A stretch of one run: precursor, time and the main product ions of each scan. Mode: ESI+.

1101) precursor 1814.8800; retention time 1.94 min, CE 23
> 258.4887 999
> 443.3403 919
> 453.6870 861
> 738.5602 905
> 1104.7311 979
> 1180.5187 899

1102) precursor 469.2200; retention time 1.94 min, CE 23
> 50.9505 224
> 83.8967 215
> 164.0363 202
> 271.7518 239
> 380.7235 266
> 469.2216 999

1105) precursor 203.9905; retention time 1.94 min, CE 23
> 88.9781 147
> 104.0751 119
> 155.9081 142
> 172.7971 149
> 202.0657 233
> 203.9906 999

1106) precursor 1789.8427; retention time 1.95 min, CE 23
> 195.6680 809
> 210.9972 832
> 340.0693 831
> 651.1879 999
> 722.4371 854
> 987.3071 915
> 1774.2769 990

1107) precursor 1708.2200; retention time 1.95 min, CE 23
> 155.6791 981
> 165.6114 847
> 199.5710 962
> 274.5097 999
> 290.8323 923
> 994.2863 926

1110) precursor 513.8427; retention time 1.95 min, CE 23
> 60.9135 894
> 60.9861 784
> 125.1205 849
> 201.0684 999
> 205.1666 872
> 339.9624 893
> 450.2629 837

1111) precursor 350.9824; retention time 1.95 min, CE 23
> 51.0015 549
> 52.9880 533
> 61.9480 451
> 90.9767 999
> 94.0843 440
> 165.0729 507
> 204.1647 504
> 220.9348 489
> 282.9056 739
> 300.2163 478

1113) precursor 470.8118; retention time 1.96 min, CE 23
> 51.0084 526
> 135.0359 539
> 142.9655 550
> 189.8245 687
> 202.0655 999
> 264.7795 606
> 439.5036 666

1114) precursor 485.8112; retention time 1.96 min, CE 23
> 106.0194 657
> 155.9620 641
> 176.7889 665
> 201.0706 999

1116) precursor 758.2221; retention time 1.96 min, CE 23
> 149.0452 116
> 221.0847 114
> 239.0954 174
> 281.0512 270
> 299.0620 999
> 355.0707 392
> 359.0288 346
> 415.0362 367
> 429.0883 636
> 503.1073 619

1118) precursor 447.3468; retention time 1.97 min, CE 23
> 52.0083 895
> 58.9328 763
> 127.8613 903
> 144.9061 934
> 150.8330 999
> 207.9609 887
> 276.3423 849
> 300.8438 884
> 375.7937 931
> 429.1474 944

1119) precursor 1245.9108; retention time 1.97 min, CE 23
> 149.9477 922
> 296.3202 816
> 447.4540 966
> 557.3891 923
> 730.8532 845
> 873.9973 999

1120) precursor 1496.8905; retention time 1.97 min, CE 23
> 173.0567 917
> 261.1834 999
> 261.9037 856
> 309.8772 907
> 588.1124 927
> 628.6216 803

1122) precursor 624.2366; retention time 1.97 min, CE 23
> 65.9874 683
> 104.9590 573
> 164.8198 595
> 200.1665 616
> 221.0835 867
> 233.7562 780
> 295.1030 999

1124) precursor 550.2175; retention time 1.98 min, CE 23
> 80.0373 784
> 169.2170 802
> 239.9990 999
> 455.0312 844

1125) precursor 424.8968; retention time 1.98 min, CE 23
> 88.0670 872
> 134.1304 864
> 150.0259 913
> 161.0563 847
> 237.0560 999

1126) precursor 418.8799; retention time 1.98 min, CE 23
> 62.2888 999
> 66.2556 884
> 66.8622 845
> 69.4310 996
> 81.6572 848
> 97.6362 886
> 146.6181 909
> 183.6174 850
> 185.9593 940
> 258.3395 902

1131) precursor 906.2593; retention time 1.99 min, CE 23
> 96.8988 855
> 223.1972 802
> 757.4492 999
> 766.2020 863

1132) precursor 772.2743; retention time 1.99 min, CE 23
> 112.0302 821
> 198.8775 875
> 239.0955 997
> 321.7611 884
> 333.9031 872
> 385.8672 966
> 499.9193 806
> 748.8419 999

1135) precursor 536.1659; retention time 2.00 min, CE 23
> 122.0093 339
> 281.0517 363
> 299.0627 999
> 319.8956 342
> 415.0345 529
> 482.2162 360
> 503.1091 538

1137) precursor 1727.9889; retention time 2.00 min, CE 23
> 163.1192 823
> 192.8011 944
> 241.6022 973
> 247.0029 918
> 247.9795 973
> 264.3567 999
> 478.9525 891
> 504.0501 855
> 549.9492 827
> 1107.2184 992

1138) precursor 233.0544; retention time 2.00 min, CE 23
> 82.9748 150
> 103.0378 174
> 121.0115 158
> 233.0544 999

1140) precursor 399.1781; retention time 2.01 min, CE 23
> 198.1974 29
> 308.9451 25
> 314.3719 25
> 358.0820 26
> 399.1779 999

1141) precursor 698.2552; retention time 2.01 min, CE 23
> 221.0852 788
> 295.0128 425
> 295.1023 866
> 369.1220 999
> 419.0155 545

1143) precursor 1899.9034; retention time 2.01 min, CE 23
> 261.7336 999
> 301.5853 885
> 555.6925 929
> 744.9724 994

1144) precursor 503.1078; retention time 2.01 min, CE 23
> 133.8281 268
> 139.8622 252
> 149.0446 364
> 159.1448 247
> 167.0554 498
> 191.9843 238
> 281.0489 235
> 299.0615 999
> 359.0281 335
> 415.0365 865

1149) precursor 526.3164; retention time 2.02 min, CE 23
> 133.0860 999
> 182.9979 790
> 372.2264 713
> 504.1531 718

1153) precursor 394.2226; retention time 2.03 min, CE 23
> 73.9583 999
> 151.9843 906
> 181.0574 896
> 308.1428 871

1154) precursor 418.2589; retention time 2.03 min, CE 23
> 129.0667 762
> 192.9594 833
> 220.8324 999
> 241.1516 914
> 299.0497 929
> 349.8404 874

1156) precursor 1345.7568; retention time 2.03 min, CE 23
> 148.7955 587
> 160.7673 593
> 166.5453 497
> 178.2172 572
> 193.5768 504
> 195.0956 524
> 202.0888 999
> 432.5780 507

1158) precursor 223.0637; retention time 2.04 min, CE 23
> 72.1828 124
> 102.8219 109
> 112.3180 114
> 118.4339 135
> 121.2392 115
> 155.6850 134
> 163.7272 107
> 190.2949 108
> 192.3204 107
> 223.0634 999

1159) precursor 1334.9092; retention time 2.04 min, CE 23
> 149.0401 744
> 206.2267 999
> 460.2269 788
> 592.6039 936
> 905.5565 834

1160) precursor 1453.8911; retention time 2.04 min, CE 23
> 196.7826 830
> 220.7633 936
> 244.0335 768
> 248.9539 826
> 258.0883 847
> 514.1256 784
> 560.7844 785
> 588.3248 712
> 815.1889 835
> 929.6628 999

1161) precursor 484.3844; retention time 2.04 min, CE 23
> 55.0199 726
> 58.0158 763
> 73.0025 694
> 94.0694 787
> 270.1870 727
> 293.7118 788
> 396.1868 999
> 422.7620 808
> 455.8498 935

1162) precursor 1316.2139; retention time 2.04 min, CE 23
> 202.0663 824
> 459.4753 807
> 707.3766 808
> 763.7842 935
> 874.5100 920
> 1247.3860 999

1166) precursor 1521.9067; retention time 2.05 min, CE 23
> 175.9756 620
> 181.1475 618
> 193.6803 612
> 202.0887 999
> 203.3589 654
> 229.0473 678
> 239.8344 604
> 571.7391 613
> 1196.7172 651
> 1407.6755 658

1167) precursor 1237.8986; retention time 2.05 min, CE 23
> 156.9156 953
> 163.2128 754
> 249.8804 749
> 382.9675 816
> 385.9793 774
> 429.2009 999
> 960.6453 891
> 999.9034 837
> 1027.4503 821
> 1143.7666 937

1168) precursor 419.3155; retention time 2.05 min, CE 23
> 50.2309 726
> 56.7485 702
> 65.5276 999
> 68.3471 689
> 89.3771 737
> 112.5299 698
> 125.7113 724
> 196.7653 690
> 214.1598 771
> 271.4202 721

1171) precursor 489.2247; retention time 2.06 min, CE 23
> 74.0084 67
> 103.9911 62
> 124.9565 56
> 137.0655 66
> 202.0655 95
> 313.0519 56
> 489.2243 999

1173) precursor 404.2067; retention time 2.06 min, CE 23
> 65.9558 813
> 80.9043 999
> 81.0481 937
> 87.9382 889
> 90.8894 918
> 130.0728 794
> 256.3157 933
> 358.9195 868

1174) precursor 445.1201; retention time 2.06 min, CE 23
> 62.8946 415
> 68.8849 472
> 78.0527 396
> 78.9102 385
> 81.9034 397
> 215.8602 453
> 359.0274 999

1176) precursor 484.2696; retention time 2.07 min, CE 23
> 83.1185 395
> 87.9289 390
> 115.9289 438
> 160.1247 465
> 162.1039 398
> 209.9406 431
> 386.1491 400
> 431.5216 461
> 484.2751 999

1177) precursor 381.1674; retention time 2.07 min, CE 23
> 57.9898 58
> 110.9662 63
> 134.1024 58
> 285.9400 59
> 312.8600 74
> 376.3621 56
> 381.1671 999

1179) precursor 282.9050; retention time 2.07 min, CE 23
> 53.9158 999

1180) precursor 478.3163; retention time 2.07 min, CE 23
> 68.0465 701
> 88.1094 873
> 90.0593 703
> 244.0811 760
> 361.1687 999

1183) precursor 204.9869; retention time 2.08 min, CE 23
> 60.9364 101
> 88.9781 180
> 103.0779 103
> 174.1027 102
> 202.0656 155
> 204.9867 999

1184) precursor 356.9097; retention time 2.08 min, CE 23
> 70.0372 647
> 73.0466 947
> 146.9839 775
> 184.8376 674
> 202.0656 999
> 250.1268 755
> 268.7718 948
> 347.1056 828

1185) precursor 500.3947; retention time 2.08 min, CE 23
> 67.4766 271
> 70.8467 288
> 81.3797 302
> 86.5804 268
> 202.0888 486
> 273.6469 296
> 274.3621 289
> 292.6217 301
> 399.6499 274
> 500.3946 999

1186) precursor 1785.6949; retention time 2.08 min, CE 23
> 174.1916 930
> 181.0705 855
> 955.2475 885
> 1734.7845 999

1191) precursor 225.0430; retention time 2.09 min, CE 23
> 70.0189 270
> 141.8737 223
> 151.1651 248
> 225.0427 999

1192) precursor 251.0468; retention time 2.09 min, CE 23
> 62.9599 133
> 135.0803 268
> 191.9608 131
> 247.1165 156
> 251.0468 999

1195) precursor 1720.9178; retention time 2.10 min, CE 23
> 160.1878 917
> 192.3927 881
> 225.6189 880
> 260.8906 951
> 274.3337 925
> 715.8351 901
> 817.1268 979
> 1011.3654 999

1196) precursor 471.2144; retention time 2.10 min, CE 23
> 59.0338 160
> 60.0193 154
> 66.0252 137
> 160.9740 169
> 239.7514 201
> 256.2474 192
> 438.8301 171
> 471.2147 999

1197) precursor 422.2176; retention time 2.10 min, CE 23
> 61.9419 929
> 63.0316 777
> 88.0751 999
> 104.9403 712
> 164.1042 738
> 187.8380 790
> 281.0087 800
> 317.2545 962
> 332.3680 754

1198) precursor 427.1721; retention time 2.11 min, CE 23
> 64.9403 236
> 121.0134 259
> 141.1400 198
> 203.8548 219
> 427.1718 999

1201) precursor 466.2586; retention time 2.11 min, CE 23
> 59.8973 944
> 202.9334 999
> 230.2674 957
> 308.0131 939

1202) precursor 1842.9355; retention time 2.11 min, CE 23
> 150.3375 743
> 200.6801 767
> 405.1209 846
> 644.2310 804
> 947.8469 820
> 1451.0442 908
> 1463.1991 999

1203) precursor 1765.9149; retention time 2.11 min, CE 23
> 159.8942 999
> 236.7095 797
> 254.1776 604
> 318.1021 736
> 363.7224 788
> 461.1540 795
> 551.3303 693
> 657.5145 687
> 738.7961 777

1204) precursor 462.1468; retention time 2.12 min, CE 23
> 91.1078 764
> 271.1867 999
> 313.0612 826
> 400.3783 838

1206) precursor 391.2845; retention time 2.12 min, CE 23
> 136.1341 917
> 146.0437 982
> 178.0701 970
> 182.9022 944
> 243.1362 999
> 292.9129 985

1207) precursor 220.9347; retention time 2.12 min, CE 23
> 54.0093 206
> 59.9902 243
> 88.9780 260
> 90.9765 999
> 174.1914 229

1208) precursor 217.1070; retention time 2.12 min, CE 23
> 84.9597 194
> 120.0451 186
> 155.0704 344
> 202.0657 377
> 217.1063 999

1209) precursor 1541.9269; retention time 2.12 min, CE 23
> 197.1559 989
> 207.2858 923
> 247.2458 776
> 344.3220 863
> 469.5778 844
> 698.9398 793
> 889.5880 999
> 900.1337 812

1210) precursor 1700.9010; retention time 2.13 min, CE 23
> 169.1602 901
> 169.4106 903
> 192.5142 786
> 199.5310 938
> 218.8249 999
> 289.1519 894
> 735.5267 861
> 801.1746 921
> 1153.0801 818
> 1451.1561 824

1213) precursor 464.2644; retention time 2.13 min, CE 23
> 127.0496 750
> 140.9993 725
> 165.0666 803
> 181.1885 761
> 248.1729 768
> 280.0521 999

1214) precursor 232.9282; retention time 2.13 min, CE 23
> 51.3158 850
> 53.6182 999
> 53.6866 817
> 57.4750 887
> 58.6285 940
> 59.4977 869
> 78.6490 974
> 101.6983 852
> 192.2807 916

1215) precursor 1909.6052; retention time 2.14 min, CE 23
> 152.0036 791
> 155.7805 867
> 228.6141 916
> 239.2954 999
> 265.6972 936
> 370.6632 899
> 500.6905 817
> 563.0308 860
> 1721.4215 995

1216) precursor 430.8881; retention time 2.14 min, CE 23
> 78.8946 412
> 123.8773 501
> 146.9667 477
> 197.1279 499
> 236.8261 505
> 303.1926 473
> 361.0266 999
> 363.0117 561

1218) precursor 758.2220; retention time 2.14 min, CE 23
> 167.0555 104
> 221.0847 149
> 239.0950 177
> 281.0516 372
> 299.0615 999
> 355.0698 406
> 359.0284 375
> 415.0363 447
> 429.0883 540
> 503.1076 589

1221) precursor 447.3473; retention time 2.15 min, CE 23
> 69.8787 901
> 128.1548 801
> 132.9942 747
> 133.9012 801
> 158.0764 756
> 212.8823 791
> 230.2419 735
> 259.2397 768
> 332.9876 999
> 342.1184 753

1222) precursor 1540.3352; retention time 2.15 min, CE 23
> 193.1736 879
> 198.4586 827
> 244.9050 863
> 366.9680 821
> 408.2870 827
> 411.2341 999
> 786.6590 956
> 853.3846 860
> 868.4388 793
> 1101.0522 918

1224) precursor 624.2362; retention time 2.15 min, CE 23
> 182.9266 740
> 188.2356 750
> 221.0837 730
> 237.2368 728
> 239.0952 999
> 357.6777 867
> 373.3572 740
> 397.9229 701
> 436.7998 706
> 466.3203 810

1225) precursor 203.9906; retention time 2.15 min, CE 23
> 50.9276 176
> 57.0147 190
> 92.0517 153
> 203.9904 999

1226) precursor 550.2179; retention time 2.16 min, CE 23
> 144.9815 846
> 170.8172 724
> 210.2647 755
> 265.9364 745
> 394.3206 818
> 431.1483 835
> 516.9914 999

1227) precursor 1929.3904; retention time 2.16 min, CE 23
> 286.5655 876
> 530.6738 871
> 531.5623 819
> 534.3699 831
> 537.6938 805
> 552.9499 871
> 567.3291 830
> 1119.4969 999
> 1216.4823 905
> 1599.1826 894

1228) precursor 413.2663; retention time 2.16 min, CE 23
> 72.8821 207
> 94.9270 205
> 147.0076 204
> 257.8700 193
> 297.0277 220
> 326.0443 220
> 337.2554 243
> 413.2659 999

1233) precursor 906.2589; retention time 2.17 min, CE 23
> 103.8472 470
> 164.8767 456
> 167.0900 455
> 251.0251 447
> 323.1180 564
> 355.0711 772
> 371.7675 490
> 417.0071 491
> 429.0897 999
> 475.4688 520

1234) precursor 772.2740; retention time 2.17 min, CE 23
> 80.9481 591
> 107.9669 614
> 113.0926 515
> 262.7512 569
> 295.1042 999
> 313.6615 505
> 369.1204 654
> 408.2284 637
> 412.7657 579
> 549.2834 612

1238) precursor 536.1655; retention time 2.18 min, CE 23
> 59.0123 420
> 229.1079 488
> 277.8033 443
> 281.0510 477
> 299.0622 999
> 396.7347 382
> 415.0359 717
> 445.9615 428
> 483.8733 396
> 503.1065 487

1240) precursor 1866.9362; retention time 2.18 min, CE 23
> 222.1656 855
> 265.4925 799
> 269.8590 899
> 433.5315 999
> 825.9382 885
> 951.4572 908
> 1107.0228 879
> 1780.3457 933

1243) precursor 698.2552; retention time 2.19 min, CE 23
> 80.9479 441
> 221.0852 658
> 239.0945 458
> 295.1035 999
> 352.1786 358
> 369.1214 444
> 668.5311 409

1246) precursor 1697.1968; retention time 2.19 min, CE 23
> 168.7344 999
> 454.0303 887
> 496.3009 875
> 521.6378 972
> 949.5025 959
> 1154.7086 919
> 1547.7543 959

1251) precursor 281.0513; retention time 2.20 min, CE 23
> 57.7093 340
> 61.5576 338
> 70.4509 350
> 71.4685 352
> 73.6976 329
> 87.7383 374
> 95.5239 324
> 100.1498 350
> 180.2404 445
> 281.0519 999

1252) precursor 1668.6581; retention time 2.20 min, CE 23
> 151.2557 681
> 195.1241 709
> 202.0657 999
> 226.2879 673
> 319.6163 691
> 353.4952 669
> 410.2085 819
> 1548.9071 895

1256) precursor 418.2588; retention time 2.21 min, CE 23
> 124.1440 616
> 202.0655 999
> 202.1310 627
> 248.2598 570
> 253.1958 581
> 287.9528 611
> 291.3075 619
> 406.8477 616

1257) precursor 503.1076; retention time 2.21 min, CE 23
> 58.9405 228
> 125.8287 215
> 147.8326 233
> 202.0657 533
> 208.8055 250
> 226.0320 244
> 299.0620 999
> 415.0367 776
> 418.7507 229
> 435.4490 252

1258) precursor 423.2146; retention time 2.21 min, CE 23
> 65.9528 72
> 66.9408 67
> 88.1114 78
> 182.7865 68
> 368.6873 78
> 416.9410 72
> 420.0686 81
> 423.2139 999

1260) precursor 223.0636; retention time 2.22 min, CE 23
> 51.0814 110
> 82.0525 108
> 223.0636 999

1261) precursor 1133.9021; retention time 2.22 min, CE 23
> 315.9871 834
> 485.1113 779
> 525.7892 751
> 581.6064 999
> 629.1588 813

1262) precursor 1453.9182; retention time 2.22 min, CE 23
> 261.9537 936
> 405.9931 741
> 574.3973 999
> 640.8804 834
> 804.9526 889
> 1061.2627 815

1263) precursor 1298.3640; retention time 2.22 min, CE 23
> 225.2514 856
> 276.1420 888
> 310.3334 829
> 318.3928 999
> 340.7198 931
> 411.4240 869
> 596.6283 881
> 693.1069 859
> 787.0654 952

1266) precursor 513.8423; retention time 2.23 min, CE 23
> 55.6370 887
> 62.9796 895
> 65.0077 962
> 102.8305 979
> 175.5731 863
> 191.7112 851
> 240.3362 820
> 245.7152 836
> 272.5791 899
> 436.7026 999

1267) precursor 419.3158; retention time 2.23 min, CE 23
> 62.1761 858
> 62.2507 916
> 79.4967 725
> 102.3740 818
> 110.9621 780
> 163.0503 780
> 384.8164 999

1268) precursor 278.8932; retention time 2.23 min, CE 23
> 80.7391 794
> 81.6749 784
> 93.6588 874
> 120.1894 999
> 139.4204 785

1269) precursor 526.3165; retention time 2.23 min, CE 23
> 93.0415 812
> 99.0231 999
> 115.1023 988
> 161.1816 766
> 174.8450 836
> 286.2690 840
> 362.9805 901

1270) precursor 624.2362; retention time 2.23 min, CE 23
> 286.8802 826
> 298.7590 959
> 413.3621 999
> 579.5140 921

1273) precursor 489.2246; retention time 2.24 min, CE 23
> 67.9533 78
> 112.9487 78
> 118.0061 84
> 126.9577 74
> 216.2319 77
> 400.9858 101
> 489.2256 999

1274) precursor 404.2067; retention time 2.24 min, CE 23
> 58.4452 679
> 71.3187 694
> 71.5848 683
> 144.6096 796
> 144.8409 999
> 149.9026 730
> 165.7346 784
> 166.5441 683
> 231.3975 959

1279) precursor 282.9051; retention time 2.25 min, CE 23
> 73.0467 815
> 89.8939 999
> 212.2395 968

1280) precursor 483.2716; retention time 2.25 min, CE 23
> 51.9657 444
> 59.9891 512
> 103.9503 431
> 202.0889 999
> 260.8704 464
> 465.9597 430

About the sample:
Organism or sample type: Homo sapiens
Instrument: Thermo Orbitrap Exploris 240
Study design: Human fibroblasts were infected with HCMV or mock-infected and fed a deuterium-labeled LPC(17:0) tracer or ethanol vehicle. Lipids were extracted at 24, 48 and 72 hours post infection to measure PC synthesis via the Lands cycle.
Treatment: HCMV infection (TB40/E-GFP)
Strain: HFF-hTERT fibroblasts
Time: 48 hours post infection
Material: cultured fibroblast cells
Data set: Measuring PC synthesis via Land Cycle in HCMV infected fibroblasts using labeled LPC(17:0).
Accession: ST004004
